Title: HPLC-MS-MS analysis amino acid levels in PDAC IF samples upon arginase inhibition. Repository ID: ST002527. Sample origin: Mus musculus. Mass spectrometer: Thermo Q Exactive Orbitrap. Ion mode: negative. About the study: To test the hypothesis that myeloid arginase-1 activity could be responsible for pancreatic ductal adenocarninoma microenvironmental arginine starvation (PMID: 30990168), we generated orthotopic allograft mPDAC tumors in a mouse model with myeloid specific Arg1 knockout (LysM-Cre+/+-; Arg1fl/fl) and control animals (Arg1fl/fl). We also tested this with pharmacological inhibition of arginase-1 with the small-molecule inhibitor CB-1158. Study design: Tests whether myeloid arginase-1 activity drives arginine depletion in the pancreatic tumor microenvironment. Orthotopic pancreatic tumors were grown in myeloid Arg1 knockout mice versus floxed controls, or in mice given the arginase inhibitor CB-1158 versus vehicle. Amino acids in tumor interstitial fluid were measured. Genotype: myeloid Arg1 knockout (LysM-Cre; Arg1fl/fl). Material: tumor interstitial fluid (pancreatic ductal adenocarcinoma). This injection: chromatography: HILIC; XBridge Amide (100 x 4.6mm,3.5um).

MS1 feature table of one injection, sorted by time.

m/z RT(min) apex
143.0360 0.50 3.0e4
140.9733 0.50 2.1e4
69.0095 0.53 3.4e5
83.0254 0.55 3.7e5
169.8777 0.63 6.0e4
158.8710 0.63 5.1e4
116.9725 0.66 6.8e5
112.0517 0.66 5.2e5
105.0192 0.68 5.9e4
124.9993 0.68 3.8e4
69.0095 0.71 3.6e5
252.9786 0.71 9.4e4
89.0275 0.71 4.7e4
143.0360 0.71 2.9e4
184.8317 0.71 2.1e4
238.9940 0.73 7.3e4
92.0347 0.73 5.1e4
119.0306 0.76 2.7e4
60.0155 0.76 1.9e4
114.0561 0.79 4.5e5
156.9841 0.79 4.3e4
119.0171 0.84 3.0e5
74.0249 0.84 2.4e5
140.9730 0.86 2.3e4
73.0296 0.89 4.5e5
141.0619 0.89 3.3e4
116.9726 0.91 5.8e5
141.0245 0.94 2.5e4
112.0517 0.97 5.2e5
114.0561 0.97 4.6e5
73.0296 0.97 4.5e5
83.0254 0.97 3.7e5
69.0095 0.97 3.5e5
171.8744 0.97 2.4e4
74.0249 1.00 2.4e5
61.0202 1.02 4.1e4
60.0198 1.02 3.3e4
143.0361 1.02 2.3e4
73.0296 1.12 4.7e5
89.0471 1.12 2.4e4
250.9816 1.15 2.3e5
105.0192 1.18 4.9e4
83.0254 1.20 3.6e5
141.0118 1.20 6.4e4
114.0561 1.23 4.5e5
196.9943 1.23 3.9e4
143.0362 1.23 3.1e4
144.0314 1.23 1.9e4
73.0296 1.25 4.8e5
230.9235 1.25 2.3e4
89.0374 1.33 2.0e4
328.9592 1.38 5.6e4
83.0254 1.41 3.6e5
105.0192 1.41 4.8e4
116.9725 1.43 6.0e5
92.0256 1.43 1.8e5
106.0410 1.43 8.2e4
143.0362 1.43 4.4e4
112.0517 1.46 4.8e5
114.0561 1.46 4.6e5
69.0095 1.46 3.7e5
236.9529 1.46 8.9e4
79.0304 1.46 3.2e4
352.9456 1.46 2.9e4
94.0298 1.46 2.9e4
73.0296 1.49 4.6e5
89.0479 1.67 2.2e4
112.9857 1.77 1.6e5
121.9997 1.77 6.1e4
72.9932 1.77 4.1e4
141.0632 1.77 2.2e4
105.0192 1.80 4.5e4
156.9844 1.80 4.2e4
60.0198 1.88 3.5e4
83.0254 1.91 3.9e5
134.8948 1.93 5.6e5
141.0119 1.98 6.8e4
61.0202 1.98 4.7e4
143.0364 1.98 3.0e4
105.0192 2.03 5.2e4
112.9993 2.03 2.7e4
91.0506 2.03 2.7e4
293.0285 2.06 3.2e4
114.0561 2.09 4.8e5
89.0374 2.09 1.9e4
135.9711 2.11 4.6e5
156.9977 2.11 7.0e4
319.0081 2.11 2.9e4
156.9844 2.14 4.4e4
157.0055 2.14 1.9e4
128.0718 2.16 3.9e4
119.0313 2.16 2.5e4
208.9860 2.19 2.0e4
119.0310 2.24 2.7e4
116.9725 2.27 6.4e5
141.0117 2.27 5.9e4
140.9716 2.27 2.8e4
99.0086 2.27 2.0e4
83.0254 2.29 3.6e5
110.8990 2.29 1.6e5
101.0607 2.29 1.9e4
71.0139 2.32 1.3e5
119.0386 2.32 2.3e4
69.0095 2.34 4.2e5
89.0220 2.40 5.1e4
156.9844 2.40 4.0e4
141.0622 2.42 3.0e4
141.0117 2.45 6.6e4
140.6682 2.45 1.9e4
73.0296 2.48 4.5e5
105.0192 2.48 4.6e4
60.0198 2.50 3.1e4
141.0115 2.55 6.5e4
74.0249 2.60 2.3e5
73.0296 2.63 4.6e5
83.0254 2.63 4.0e5
69.0095 2.63 3.9e5
169.8777 2.63 6.3e4
121.0313 2.63 2.9e4
105.0192 2.66 5.1e4
272.8831 2.66 2.9e4
310.9022 2.66 2.0e4
223.0200 2.73 1.4e5
127.0014 2.73 1.3e5
127.9965 2.73 2.1e4
92.9280 2.76 3.9e5
94.9251 2.76 2.6e5
108.9020 2.76 2.4e5
286.9120 2.76 1.7e5
124.0016 2.76 6.9e4
232.9249 2.76 6.5e4
156.9977 2.76 6.0e4
89.0275 2.76 5.0e4
140.9976 2.76 2.1e4
141.1926 2.76 2.0e4
105.0192 2.79 4.8e4
69.0095 2.81 4.6e5
73.0296 2.84 4.7e5
83.0254 2.84 3.9e5
99.0086 2.84 1.9e4
105.0193 2.86 5.2e4
125.9002 2.86 4.2e4
119.0307 2.89 2.6e4
160.9115 2.97 1.6e5
163.8405 2.97 6.0e4
156.9857 2.97 3.3e4
305.0822 2.97 2.7e4
208.9347 3.00 8.0e5
416.0226 3.00 5.3e5
83.0254 3.00 3.6e5
210.9317 3.00 2.9e5
158.9120 3.00 1.6e5
288.9089 3.00 7.9e4
209.9342 3.00 7.2e4
96.9697 3.00 4.9e4
165.8375 3.00 4.9e4
162.8426 3.00 3.6e4
418.0174 3.00 2.3e4
175.0014 3.02 9.7e4
125.9003 3.02 4.6e4
211.9313 3.02 2.7e4
398.0320 3.02 2.6e4
98.9667 3.02 2.0e4
114.0561 3.05 4.8e5
141.1928 3.05 2.4e4
112.0152 3.05 2.0e4
99.0199 3.07 2.3e4
135.9452 3.07 2.2e4
194.9059 3.10 1.7e5
89.0224 3.10 5.4e4
195.9059 3.10 2.7e4
173.0043 3.12 2.8e5
213.0559 3.12 3.1e4
132.9545 3.15 5.2e4
116.9725 3.18 6.8e5
130.9573 3.20 1.6e5
141.0113 3.20 7.4e4
391.9780 3.20 2.9e4
243.0275 3.23 5.4e4
156.9847 3.23 3.8e4
277.0072 3.23 2.8e4
241.0305 3.25 1.3e5
160.9355 3.25 9.5e4
279.0043 3.25 2.1e4
489.2778 3.28 7.8e5
144.9649 3.28 6.1e4
89.0286 3.28 2.1e4
60.0195 3.31 3.1e4
298.9431 3.36 2.4e5
361.2023 3.36 1.2e5
459.2941 3.36 5.3e4
423.2939 3.36 4.5e4
461.2105 3.36 4.2e4
337.3114 3.36 2.4e4
320.9970 3.36 2.1e4
265.1082 3.39 3.1e5
316.0177 3.39 1.2e5
261.1861 3.39 9.7e4
347.1868 3.39 8.5e4
423.2216 3.39 6.9e4
